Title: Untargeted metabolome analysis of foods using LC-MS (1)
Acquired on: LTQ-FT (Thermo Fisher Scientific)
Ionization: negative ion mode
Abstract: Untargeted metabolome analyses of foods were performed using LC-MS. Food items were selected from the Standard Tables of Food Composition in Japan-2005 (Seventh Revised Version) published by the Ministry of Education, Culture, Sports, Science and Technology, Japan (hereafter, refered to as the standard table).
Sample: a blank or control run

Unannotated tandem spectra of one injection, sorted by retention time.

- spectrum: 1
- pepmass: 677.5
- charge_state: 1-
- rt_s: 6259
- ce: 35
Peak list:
423.1, 17 | 592.7, 17 | 613.1, 31 | 615.8, 100 | 619.5, 24 | 624.0, 17 | 633.0, 44 | 642.1, 27 | 659.3, 44 | 659.9, 69
$$$$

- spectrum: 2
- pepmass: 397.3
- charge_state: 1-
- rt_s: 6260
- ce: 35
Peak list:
311.2, 10 | 312.4, 7 | 325.4, 75 | 327.5, 6 | 339.3, 31 | 343.4, 100 | 350.5, 7 | 353.4, 25 | 361.2, 6 | 379.3, 40
$$$$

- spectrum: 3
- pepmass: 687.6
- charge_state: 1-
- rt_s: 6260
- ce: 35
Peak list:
641.6, 100
$$$$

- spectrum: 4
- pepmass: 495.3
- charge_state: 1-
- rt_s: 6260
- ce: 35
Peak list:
431.1, 78 | 433.4, 31 | 449.2, 24 | 451.6, 17 | 476.8, 24 | 477.5, 100 | 478.3, 47 | 479.2, 36 | 480.4, 16 | 495.3, 11
$$$$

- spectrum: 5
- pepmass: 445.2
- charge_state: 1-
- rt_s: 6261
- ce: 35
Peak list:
337.3, 10 | 381.1, 100 | 387.2, 9 | 388.5, 16 | 389.5, 15 | 400.7, 20 | 401.5, 12 | 407.3, 22 | 426.4, 14 | 427.3, 18
$$$$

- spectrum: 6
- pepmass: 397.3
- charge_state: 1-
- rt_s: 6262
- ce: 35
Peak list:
312.3, 9 | 325.3, 74 | 335.4, 16 | 339.3, 19 | 343.4, 100 | 352.7, 7 | 353.4, 13 | 361.4, 8 | 378.8, 17 | 379.6, 20
$$$$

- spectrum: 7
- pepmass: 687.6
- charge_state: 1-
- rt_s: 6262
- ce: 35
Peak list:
641.8, 100 | 672.2, 4
$$$$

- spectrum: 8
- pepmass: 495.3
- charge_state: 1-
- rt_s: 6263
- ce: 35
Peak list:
431.1, 100 | 433.5, 29 | 449.6, 14 | 451.4, 15 | 459.5, 14 | 476.7, 34 | 477.4, 79 | 478.6, 19 | 479.3, 31 | 495.4, 20
$$$$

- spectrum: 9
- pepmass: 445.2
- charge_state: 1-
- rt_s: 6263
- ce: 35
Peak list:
353.1, 64 | 355.4, 28 | 381.2, 100 | 388.3, 32 | 389.4, 40 | 390.5, 36 | 407.4, 27 | 409.5, 34 | 426.3, 43 | 427.5, 65
$$$$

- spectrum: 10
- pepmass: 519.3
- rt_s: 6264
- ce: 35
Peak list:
265.1, 16 | 463.3, 6 | 465.4, 5 | 475.4, 37 | 476.4, 14 | 501.4, 100 | 502.5, 31 | 503.4, 38 | 504.5, 13
$$$$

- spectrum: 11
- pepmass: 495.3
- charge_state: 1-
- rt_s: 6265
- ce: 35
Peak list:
431.1, 72 | 437.2, 10 | 448.5, 6 | 449.4, 10 | 450.7, 19 | 451.5, 9 | 459.5, 7 | 477.1, 100 | 478.4, 26 | 479.6, 20
$$$$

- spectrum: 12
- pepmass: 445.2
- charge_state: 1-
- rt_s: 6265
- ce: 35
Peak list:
213.5, 20 | 353.3, 35 | 381.2, 77 | 387.4, 25 | 389.2, 77 | 391.3, 25 | 400.8, 50 | 407.5, 34 | 409.4, 36 | 427.3, 100
$$$$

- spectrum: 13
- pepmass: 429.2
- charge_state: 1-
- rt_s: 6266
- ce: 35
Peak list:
143.8, 20 | 176.1, 19 | 339.4, 76 | 341.3, 70 | 355.5, 14 | 357.3, 23 | 371.5, 13 | 385.3, 19 | 393.3, 34 | 411.4, 100
$$$$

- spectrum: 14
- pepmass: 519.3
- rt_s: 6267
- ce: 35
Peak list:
265.0, 17 | 463.6, 4 | 465.4, 4 | 475.4, 41 | 476.5, 17 | 501.4, 100 | 502.5, 45 | 503.5, 38 | 504.6, 21
$$$$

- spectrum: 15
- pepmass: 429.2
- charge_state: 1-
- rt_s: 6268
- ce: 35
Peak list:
143.8, 13 | 161.8, 17 | 299.4, 11 | 325.2, 12 | 339.2, 51 | 341.2, 70 | 367.8, 9 | 382.7, 13 | 393.3, 16 | 411.3, 100
$$$$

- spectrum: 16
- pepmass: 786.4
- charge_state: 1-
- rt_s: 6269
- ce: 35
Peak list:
441.2, 8 | 454.2, 11 | 455.2, 18 | 456.3, 100 | 748.6, 10 | 750.5, 14
$$$$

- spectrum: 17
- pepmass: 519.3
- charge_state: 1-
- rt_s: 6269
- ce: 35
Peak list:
265.2, 10 | 463.4, 7 | 465.3, 5 | 475.4, 34 | 476.4, 10 | 501.4, 100 | 502.4, 45 | 503.5, 43 | 504.4, 10
$$$$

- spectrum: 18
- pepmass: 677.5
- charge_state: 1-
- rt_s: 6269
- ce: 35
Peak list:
491.0, 30 | 541.3, 18 | 605.7, 75 | 616.6, 97 | 618.0, 43 | 624.9, 23 | 641.4, 17 | 643.7, 29 | 660.7, 43 | 661.6, 100
$$$$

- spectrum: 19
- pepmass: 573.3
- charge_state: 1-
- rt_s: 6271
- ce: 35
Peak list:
519.5, 100
$$$$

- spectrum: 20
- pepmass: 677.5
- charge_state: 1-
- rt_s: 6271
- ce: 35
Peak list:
605.1, 16 | 611.8, 17 | 616.5, 34 | 617.6, 100 | 619.8, 19 | 620.9, 17 | 633.3, 31 | 634.8, 38 | 643.6, 60 | 661.6, 67
$$$$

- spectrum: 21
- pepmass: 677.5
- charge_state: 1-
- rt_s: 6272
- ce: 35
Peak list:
597.4, 31 | 615.7, 54 | 616.8, 38 | 619.2, 23 | 632.1, 50 | 642.2, 17 | 657.9, 19 | 659.8, 100 | 660.8, 17 | 661.9, 21
$$$$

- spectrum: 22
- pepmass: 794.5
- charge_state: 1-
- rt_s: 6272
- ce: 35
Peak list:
748.4, 100 | 775.8, 4
$$$$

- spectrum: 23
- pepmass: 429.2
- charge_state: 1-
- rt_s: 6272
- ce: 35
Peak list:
158.8, 13 | 160.8, 13 | 176.8, 10 | 339.3, 42 | 341.3, 58 | 357.0, 21 | 357.6, 10 | 385.3, 10 | 393.3, 10 | 411.4, 100
$$$$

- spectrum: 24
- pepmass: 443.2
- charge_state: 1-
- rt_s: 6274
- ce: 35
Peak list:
293.1, 34 | 337.2, 30 | 353.4, 30 | 363.5, 32 | 387.4, 99 | 388.3, 37 | 389.3, 59 | 398.8, 34 | 399.6, 71 | 407.2, 100
$$$$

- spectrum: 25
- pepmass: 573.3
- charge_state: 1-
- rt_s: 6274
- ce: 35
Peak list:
519.5, 100
$$$$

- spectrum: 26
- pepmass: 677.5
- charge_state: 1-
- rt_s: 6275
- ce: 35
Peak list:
484.4, 12 | 597.5, 25 | 605.7, 16 | 615.8, 66 | 616.7, 21 | 632.0, 16 | 635.8, 24 | 659.9, 100 | 660.7, 17 | 663.2, 11
$$$$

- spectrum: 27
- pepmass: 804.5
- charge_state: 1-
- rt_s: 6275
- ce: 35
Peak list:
741.8, 5 | 758.4, 100
$$$$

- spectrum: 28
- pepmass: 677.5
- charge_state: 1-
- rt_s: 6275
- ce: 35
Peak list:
556.3, 31 | 577.7, 39 | 595.3, 27 | 600.4, 29 | 617.6, 41 | 633.3, 52 | 641.7, 26 | 643.4, 53 | 660.7, 100 | 661.6, 68
$$$$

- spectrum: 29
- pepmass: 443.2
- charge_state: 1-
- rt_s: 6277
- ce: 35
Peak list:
277.3, 19 | 337.3, 30 | 353.4, 100 | 355.6, 19 | 387.3, 74 | 389.5, 29 | 399.4, 46 | 407.2, 47 | 424.2, 24 | 425.6, 40
$$$$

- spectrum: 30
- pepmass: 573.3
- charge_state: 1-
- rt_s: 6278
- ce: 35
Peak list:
519.6, 100 | 555.3, 5
$$$$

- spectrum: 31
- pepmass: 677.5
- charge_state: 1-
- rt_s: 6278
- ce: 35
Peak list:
597.1, 15 | 615.8, 100 | 616.8, 77 | 617.7, 22 | 624.3, 33 | 634.6, 41 | 642.6, 19 | 659.7, 57 | 660.8, 55 | 661.7, 47
$$$$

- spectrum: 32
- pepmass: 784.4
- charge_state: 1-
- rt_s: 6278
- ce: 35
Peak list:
439.4, 4 | 453.6, 5 | 454.3, 100 | 748.4, 15
$$$$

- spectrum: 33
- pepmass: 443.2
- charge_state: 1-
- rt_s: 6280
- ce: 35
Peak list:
228.9, 17 | 277.5, 14 | 335.4, 22 | 337.2, 16 | 353.4, 32 | 383.4, 13 | 387.4, 100 | 399.6, 21 | 407.2, 23 | 425.2, 27
$$$$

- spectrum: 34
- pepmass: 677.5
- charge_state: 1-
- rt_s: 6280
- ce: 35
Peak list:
329.1, 11 | 531.4, 13 | 603.9, 13 | 613.0, 15 | 615.8, 71 | 619.5, 20 | 631.8, 31 | 633.6, 29 | 641.4, 41 | 659.7, 100
$$$$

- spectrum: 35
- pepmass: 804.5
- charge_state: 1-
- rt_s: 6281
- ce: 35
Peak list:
758.5, 100 | 776.0, 6 | 786.2, 5
$$$$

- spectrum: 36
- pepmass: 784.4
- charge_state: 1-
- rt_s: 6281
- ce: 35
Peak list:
454.2, 100 | 748.5, 13
$$$$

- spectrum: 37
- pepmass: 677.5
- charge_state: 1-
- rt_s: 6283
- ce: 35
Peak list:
359.5, 7 | 444.3, 6 | 493.7, 6 | 615.9, 29 | 631.3, 15 | 633.6, 6 | 641.1, 8 | 641.9, 15 | 659.6, 100 | 661.3, 10
$$$$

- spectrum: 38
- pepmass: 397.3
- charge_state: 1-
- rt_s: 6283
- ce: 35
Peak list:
265.0, 6 | 297.3, 5 | 323.3, 5 | 325.3, 54 | 329.3, 14 | 335.5, 12 | 339.4, 29 | 343.4, 100 | 353.3, 10 | 379.4, 21
$$$$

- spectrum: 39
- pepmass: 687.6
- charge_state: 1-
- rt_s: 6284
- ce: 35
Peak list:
325.2, 5 | 339.3, 4 | 627.4, 5 | 641.8, 100 | 687.8, 5
$$$$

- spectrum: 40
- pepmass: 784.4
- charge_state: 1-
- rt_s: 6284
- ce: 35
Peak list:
454.2, 100 | 730.7, 5 | 748.5, 18
$$$$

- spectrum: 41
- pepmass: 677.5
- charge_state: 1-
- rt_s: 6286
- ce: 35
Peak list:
267.2, 12 | 593.1, 24 | 605.5, 14 | 615.8, 41 | 621.1, 14 | 623.4, 15 | 641.3, 39 | 655.4, 34 | 659.2, 21 | 659.8, 100
$$$$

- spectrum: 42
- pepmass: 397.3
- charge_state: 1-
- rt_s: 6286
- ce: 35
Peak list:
293.4, 8 | 312.2, 7 | 325.4, 51 | 335.1, 9 | 337.3, 8 | 339.3, 11 | 343.3, 100 | 353.4, 9 | 379.4, 53 | 380.8, 11
$$$$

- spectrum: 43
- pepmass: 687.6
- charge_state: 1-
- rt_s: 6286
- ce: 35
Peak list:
641.7, 100 | 651.2, 5
$$$$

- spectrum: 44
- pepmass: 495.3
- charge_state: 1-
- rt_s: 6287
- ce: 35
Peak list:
410.9, 9 | 427.5, 11 | 431.2, 60 | 433.5, 13 | 437.5, 26 | 451.4, 24 | 459.3, 9 | 476.5, 24 | 477.5, 100 | 478.9, 26
$$$$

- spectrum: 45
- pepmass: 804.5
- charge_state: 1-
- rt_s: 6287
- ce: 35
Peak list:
758.4, 100 | 785.9, 6
$$$$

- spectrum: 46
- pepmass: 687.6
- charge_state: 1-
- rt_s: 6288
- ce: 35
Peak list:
641.8, 100 | 669.8, 6
$$$$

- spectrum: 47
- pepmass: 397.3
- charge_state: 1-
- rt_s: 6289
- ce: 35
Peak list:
325.4, 55 | 329.3, 7 | 333.4, 6 | 335.2, 14 | 339.2, 31 | 343.4, 100 | 351.1, 7 | 353.3, 9 | 361.3, 14 | 379.4, 41
$$$$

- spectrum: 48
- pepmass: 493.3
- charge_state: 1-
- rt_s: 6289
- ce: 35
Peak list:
409.6, 10 | 431.0, 55 | 433.6, 22 | 451.2, 15 | 459.0, 22 | 476.3, 20 | 477.3, 100 | 478.3, 42 | 479.2, 40 | 480.6, 11
$$$$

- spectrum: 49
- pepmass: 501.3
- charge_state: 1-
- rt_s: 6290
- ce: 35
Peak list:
179.1, 7 | 371.3, 6 | 379.1, 6 | 389.4, 100 | 429.5, 10 | 447.3, 99 | 465.2, 8 | 481.0, 5 | 483.1, 27 | 499.3, 4
$$$$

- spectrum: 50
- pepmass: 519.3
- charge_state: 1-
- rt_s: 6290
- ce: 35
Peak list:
265.1, 13 | 465.4, 7 | 475.4, 28 | 476.4, 7 | 501.4, 100 | 502.5, 35 | 503.4, 42 | 504.5, 11
$$$$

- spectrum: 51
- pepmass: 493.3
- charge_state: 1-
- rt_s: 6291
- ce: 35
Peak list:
273.3, 10 | 431.1, 52 | 433.6, 15 | 437.4, 16 | 457.3, 20 | 459.5, 18 | 476.5, 26 | 477.3, 100 | 478.3, 13 | 479.3, 22
$$$$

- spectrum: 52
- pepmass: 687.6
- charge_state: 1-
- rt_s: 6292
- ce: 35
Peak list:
642.6, 100 | 669.8, 4
$$$$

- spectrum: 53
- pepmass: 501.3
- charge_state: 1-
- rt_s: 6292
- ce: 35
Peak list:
179.1, 10 | 389.4, 81 | 447.3, 100 | 455.2, 5 | 457.3, 5 | 459.4, 4 | 483.0, 32
$$$$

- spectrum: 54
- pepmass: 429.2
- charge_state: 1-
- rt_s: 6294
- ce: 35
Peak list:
143.9, 18 | 158.9, 17 | 263.3, 24 | 325.3, 17 | 339.4, 69 | 341.2, 60 | 357.4, 26 | 393.4, 30 | 411.3, 100 | 414.4, 20
$$$$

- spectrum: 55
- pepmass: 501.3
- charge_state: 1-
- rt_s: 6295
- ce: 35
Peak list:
179.0, 9 | 389.4, 93 | 429.3, 5 | 447.3, 100 | 455.2, 11 | 457.7, 4 | 483.4, 42
$$$$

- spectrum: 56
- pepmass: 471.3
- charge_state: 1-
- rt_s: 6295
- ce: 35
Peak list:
148.9, 100 | 399.4, 84 | 410.3, 13 | 413.5, 14 | 427.5, 85 | 452.2, 44 | 453.5, 85 | 454.9, 27 | 455.6, 50 | 456.5, 12
$$$$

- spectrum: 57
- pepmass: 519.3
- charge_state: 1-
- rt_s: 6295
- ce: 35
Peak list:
265.1, 19 | 463.4, 7 | 465.5, 5 | 475.4, 29 | 476.5, 18 | 501.4, 100 | 502.5, 35 | 503.5, 36 | 504.5, 16
$$$$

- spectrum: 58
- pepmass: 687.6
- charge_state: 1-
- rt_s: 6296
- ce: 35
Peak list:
642.1, 26 | 642.8, 100 | 643.6, 5 | 671.8, 9
$$$$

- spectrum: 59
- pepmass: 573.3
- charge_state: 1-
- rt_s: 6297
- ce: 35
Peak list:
519.4, 100
$$$$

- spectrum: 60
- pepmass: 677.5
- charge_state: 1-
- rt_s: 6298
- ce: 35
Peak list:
347.9, 6 | 536.5, 13 | 615.7, 100 | 616.8, 50 | 620.5, 18 | 632.6, 14 | 634.8, 12 | 641.6, 14 | 659.6, 51 | 660.8, 49
$$$$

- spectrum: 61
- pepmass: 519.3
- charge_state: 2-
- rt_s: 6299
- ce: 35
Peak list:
265.1, 16 | 463.5, 6 | 465.5, 6 | 475.4, 35 | 476.5, 16 | 501.4, 100 | 502.4, 41 | 503.4, 46 | 504.4, 28
$$$$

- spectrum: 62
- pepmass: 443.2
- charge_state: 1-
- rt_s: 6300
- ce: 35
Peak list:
178.9, 18 | 353.4, 82 | 355.0, 23 | 387.3, 89 | 388.5, 31 | 389.5, 39 | 398.4, 23 | 399.5, 27 | 407.3, 38 | 425.1, 100
$$$$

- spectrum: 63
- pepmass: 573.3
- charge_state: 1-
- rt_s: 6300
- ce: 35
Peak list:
519.5, 100
$$$$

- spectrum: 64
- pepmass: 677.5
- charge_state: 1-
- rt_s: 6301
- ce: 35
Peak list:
348.1, 10 | 597.6, 11 | 615.7, 83 | 616.6, 26 | 617.3, 32 | 617.9, 15 | 633.8, 45 | 634.7, 10 | 642.4, 23 | 659.6, 100
$$$$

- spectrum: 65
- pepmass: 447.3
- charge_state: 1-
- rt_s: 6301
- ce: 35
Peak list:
389.3, 100 | 405.4, 15
$$$$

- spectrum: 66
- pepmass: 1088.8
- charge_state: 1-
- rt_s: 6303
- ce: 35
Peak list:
627.5, 20 | 740.2, 4 | 758.5, 34 | 772.0, 7 | 1041.6, 8 | 1042.5, 100
$$$$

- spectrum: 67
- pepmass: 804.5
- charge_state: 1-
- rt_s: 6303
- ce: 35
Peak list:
339.1, 10 | 712.7, 4 | 734.3, 6 | 758.4, 100 | 777.6, 5
$$$$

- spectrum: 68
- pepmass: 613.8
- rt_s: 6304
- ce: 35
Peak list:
488.3, 23 | 523.4, 86 | 526.2, 22 | 567.1, 100 | 573.5, 16 | 586.8, 49
$$$$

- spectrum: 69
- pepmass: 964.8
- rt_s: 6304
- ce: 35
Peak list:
539.4, 56 | 786.0, 38 | 829.4, 98 | 857.4, 100 | 858.3, 65 | 874.8, 64 | 890.7, 55 | 942.5, 41
$$$$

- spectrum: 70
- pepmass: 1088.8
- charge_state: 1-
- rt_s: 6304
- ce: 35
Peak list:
713.2, 48 | 758.5, 84 | 759.4, 58 | 832.1, 23 | 943.9, 19 | 999.0, 24 | 1025.8, 32 | 1026.6, 85 | 1042.3, 61 | 1043.6, 100
$$$$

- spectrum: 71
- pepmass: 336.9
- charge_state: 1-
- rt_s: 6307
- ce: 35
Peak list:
146.8, 14 | 190.8, 100 | 262.9, 6 | 292.8, 60
$$$$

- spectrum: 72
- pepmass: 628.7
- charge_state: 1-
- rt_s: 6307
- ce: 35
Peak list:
336.9, 26 | 482.6, 100
$$$$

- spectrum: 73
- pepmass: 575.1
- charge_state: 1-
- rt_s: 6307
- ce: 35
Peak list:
429.2, 5 | 501.1, 20 | 530.5, 10 | 531.2, 100
$$$$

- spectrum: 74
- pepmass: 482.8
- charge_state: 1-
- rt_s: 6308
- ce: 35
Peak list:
190.9, 4 | 336.8, 100
$$$$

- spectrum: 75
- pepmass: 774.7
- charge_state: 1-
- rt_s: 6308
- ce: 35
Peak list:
336.8, 10 | 482.7, 37 | 627.9, 19 | 628.5, 100
$$$$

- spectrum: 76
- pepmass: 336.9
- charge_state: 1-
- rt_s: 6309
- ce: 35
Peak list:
146.8, 12 | 191.0, 100 | 262.8, 7 | 292.8, 58
$$$$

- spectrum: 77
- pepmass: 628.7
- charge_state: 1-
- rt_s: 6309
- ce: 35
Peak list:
336.8, 26 | 482.6, 100
$$$$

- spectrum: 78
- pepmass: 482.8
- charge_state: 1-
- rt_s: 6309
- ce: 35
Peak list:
191.0, 5 | 336.8, 100
$$$$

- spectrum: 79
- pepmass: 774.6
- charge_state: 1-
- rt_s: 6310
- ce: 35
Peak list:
336.9, 8 | 482.1, 9 | 482.7, 25 | 627.4, 16 | 628.5, 100
$$$$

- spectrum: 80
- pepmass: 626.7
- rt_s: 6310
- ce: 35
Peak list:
334.8, 17 | 336.8, 12 | 480.8, 82 | 482.6, 21 | 536.0, 14 | 536.8, 66 | 552.7, 100 | 570.1, 9 | 570.7, 13 | 582.7, 30
$$$$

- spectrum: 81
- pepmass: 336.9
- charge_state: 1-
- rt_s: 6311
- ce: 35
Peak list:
146.9, 14 | 190.9, 100 | 262.8, 7 | 292.8, 60
$$$$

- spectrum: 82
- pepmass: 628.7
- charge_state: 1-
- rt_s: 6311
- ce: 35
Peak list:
336.8, 29 | 482.0, 13 | 482.7, 100
$$$$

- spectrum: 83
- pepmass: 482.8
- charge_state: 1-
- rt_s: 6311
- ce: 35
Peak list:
190.9, 6 | 336.8, 100
$$$$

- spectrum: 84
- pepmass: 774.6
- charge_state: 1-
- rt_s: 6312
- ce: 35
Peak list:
337.0, 6 | 481.9, 4 | 482.7, 28 | 628.4, 100
$$$$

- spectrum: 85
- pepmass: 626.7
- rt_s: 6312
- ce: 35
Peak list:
334.9, 19 | 336.9, 14 | 480.7, 100 | 482.5, 17 | 535.5, 13 | 536.8, 77 | 552.1, 6 | 552.8, 94 | 570.5, 15 | 582.6, 32
$$$$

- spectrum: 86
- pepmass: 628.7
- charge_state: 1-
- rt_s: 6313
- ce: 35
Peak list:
336.8, 27 | 482.5, 100
$$$$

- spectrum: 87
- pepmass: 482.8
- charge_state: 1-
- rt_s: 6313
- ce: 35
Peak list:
191.0, 6 | 336.9, 100
$$$$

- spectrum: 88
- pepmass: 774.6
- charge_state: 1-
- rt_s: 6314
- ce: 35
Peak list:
336.8, 5 | 482.6, 35 | 628.5, 100
$$$$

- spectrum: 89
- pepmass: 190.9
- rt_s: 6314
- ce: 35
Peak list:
146.9, 100
$$$$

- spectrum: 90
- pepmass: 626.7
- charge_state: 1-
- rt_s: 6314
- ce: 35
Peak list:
334.9, 15 | 336.8, 14 | 480.6, 100 | 482.6, 24 | 535.7, 7 | 536.7, 48 | 552.7, 67 | 570.4, 10 | 582.7, 19 | 608.2, 5
$$$$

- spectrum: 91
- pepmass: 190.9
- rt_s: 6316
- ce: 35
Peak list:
146.8, 100
$$$$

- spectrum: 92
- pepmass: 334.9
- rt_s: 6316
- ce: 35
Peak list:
144.9, 7 | 146.9, 6 | 188.9, 59 | 190.9, 48 | 260.8, 8 | 290.8, 100
$$$$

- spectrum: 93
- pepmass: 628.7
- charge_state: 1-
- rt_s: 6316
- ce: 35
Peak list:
336.8, 20 | 337.9, 7 | 482.0, 11 | 482.7, 100 | 483.7, 39
$$$$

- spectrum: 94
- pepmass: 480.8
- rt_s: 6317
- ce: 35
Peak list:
190.9, 6 | 334.8, 100 | 336.8, 45 | 374.8, 5 | 436.7, 45
$$$$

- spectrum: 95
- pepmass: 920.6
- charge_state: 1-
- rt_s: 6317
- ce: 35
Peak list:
482.7, 12 | 627.7, 8 | 628.5, 47 | 773.2, 13 | 774.4, 100 | 830.5, 4
$$$$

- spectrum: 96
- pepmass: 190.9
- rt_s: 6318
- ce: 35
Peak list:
146.8, 100
$$$$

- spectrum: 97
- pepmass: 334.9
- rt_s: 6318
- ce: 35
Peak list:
144.9, 9 | 146.8, 6 | 188.9, 54 | 190.9, 58 | 260.9, 7 | 290.8, 100
$$$$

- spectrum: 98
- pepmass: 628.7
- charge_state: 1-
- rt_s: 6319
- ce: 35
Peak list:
336.9, 20 | 482.6, 100 | 483.7, 39 | 539.8, 25 | 582.8, 12 | 583.8, 8 | 584.8, 8 | 585.8, 18 | 586.7, 11 | 611.5, 11
$$$$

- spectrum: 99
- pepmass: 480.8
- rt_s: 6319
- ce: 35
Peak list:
190.9, 4 | 334.9, 100 | 336.8, 55 | 374.8, 8 | 434.6, 6 | 436.7, 59
$$$$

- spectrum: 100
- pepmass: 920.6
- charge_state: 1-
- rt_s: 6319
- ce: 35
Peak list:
482.6, 18 | 627.5, 6 | 628.5, 47 | 773.7, 32 | 774.4, 100 | 775.1, 4 | 896.6, 6
$$$$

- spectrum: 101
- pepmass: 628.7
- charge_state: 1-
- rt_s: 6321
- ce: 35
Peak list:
336.8, 20 | 482.6, 100 | 483.6, 16
$$$$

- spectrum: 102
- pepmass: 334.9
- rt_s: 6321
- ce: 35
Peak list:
144.8, 8 | 146.9, 8 | 188.9, 50 | 190.9, 59 | 260.9, 9 | 290.8, 100 | 308.8, 4
$$$$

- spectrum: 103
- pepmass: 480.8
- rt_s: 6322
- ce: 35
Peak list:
334.9, 66 | 336.9, 21 | 434.8, 17 | 436.6, 100 | 438.0, 7 | 457.2, 6 | 462.2, 11 | 462.9, 15 | 465.5, 7 | 467.2, 8
$$$$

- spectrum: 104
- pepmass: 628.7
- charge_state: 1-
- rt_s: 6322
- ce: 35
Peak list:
336.9, 15 | 337.8, 11 | 338.8, 11 | 482.7, 24 | 483.9, 62 | 484.7, 100 | 585.9, 11 | 586.6, 6 | 587.6, 8 | 612.8, 6
$$$$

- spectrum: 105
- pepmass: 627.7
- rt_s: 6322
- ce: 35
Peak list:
334.8, 22 | 335.8, 16 | 480.7, 61 | 481.7, 100 | 537.8, 50 | 553.7, 34 | 583.7, 29 | 605.2, 17 | 609.4, 35 | 610.4, 15
$$$$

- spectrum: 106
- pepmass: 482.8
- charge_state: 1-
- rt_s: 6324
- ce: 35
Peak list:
190.8, 6 | 292.8, 6 | 336.8, 100 | 337.9, 95 | 437.1, 6 | 438.0, 6 | 438.9, 7 | 439.8, 28 | 440.7, 6 | 465.9, 12
$$$$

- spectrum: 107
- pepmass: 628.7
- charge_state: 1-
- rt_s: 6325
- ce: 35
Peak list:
336.8, 14 | 337.9, 9 | 338.8, 16 | 482.6, 33 | 483.6, 61 | 484.7, 100 | 586.8, 5 | 608.6, 4
$$$$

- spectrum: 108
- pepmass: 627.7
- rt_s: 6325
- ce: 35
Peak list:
334.9, 16 | 335.9, 19 | 480.7, 100 | 481.7, 95 | 482.7, 23 | 537.7, 29 | 552.7, 11 | 553.7, 12 | 582.9, 9 | 583.7, 12
$$$$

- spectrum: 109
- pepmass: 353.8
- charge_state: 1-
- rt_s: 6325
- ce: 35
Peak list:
307.8, 100 | 335.8, 5
$$$$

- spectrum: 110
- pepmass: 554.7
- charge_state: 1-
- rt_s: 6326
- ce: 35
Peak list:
408.8, 34 | 480.6, 100 | 498.6, 10 | 510.7, 9
$$$$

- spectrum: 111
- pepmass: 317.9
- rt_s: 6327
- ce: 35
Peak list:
127.9, 10 | 171.9, 100 | 271.9, 5 | 273.8, 35
$$$$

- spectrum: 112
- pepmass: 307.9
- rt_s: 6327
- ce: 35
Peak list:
263.8, 100 | 289.7, 8
$$$$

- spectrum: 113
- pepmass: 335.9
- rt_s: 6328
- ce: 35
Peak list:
145.9, 6 | 189.0, 7 | 189.9, 27 | 190.9, 23 | 261.9, 12 | 289.8, 6 | 291.7, 100 | 317.8, 9
$$$$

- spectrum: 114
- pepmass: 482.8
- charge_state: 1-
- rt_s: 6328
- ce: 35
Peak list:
336.9, 73 | 337.9, 100 | 437.3, 29 | 439.1, 33 | 440.0, 68 | 447.9, 32 | 453.9, 26 | 461.2, 23 | 462.2, 31 | 465.9, 66
$$$$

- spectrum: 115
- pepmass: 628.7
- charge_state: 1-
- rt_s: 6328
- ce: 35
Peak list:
483.7, 55 | 484.6, 69 | 558.5, 66 | 584.9, 89 | 585.9, 56 | 586.7, 100 | 600.6, 55 | 603.7, 65 | 611.9, 46 | 612.9, 67
$$$$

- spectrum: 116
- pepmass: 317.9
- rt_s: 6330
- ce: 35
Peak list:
127.9, 13 | 172.0, 100 | 243.9, 4 | 273.9, 59 | 287.9, 12 | 289.9, 7 | 299.9, 9
$$$$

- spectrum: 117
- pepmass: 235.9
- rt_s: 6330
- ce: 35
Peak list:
145.8, 100 | 191.9, 14
$$$$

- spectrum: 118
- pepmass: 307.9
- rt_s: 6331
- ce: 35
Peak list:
161.0, 4 | 236.0, 5 | 261.7, 5 | 263.8, 100 | 289.9, 24 | 299.3, 12
$$$$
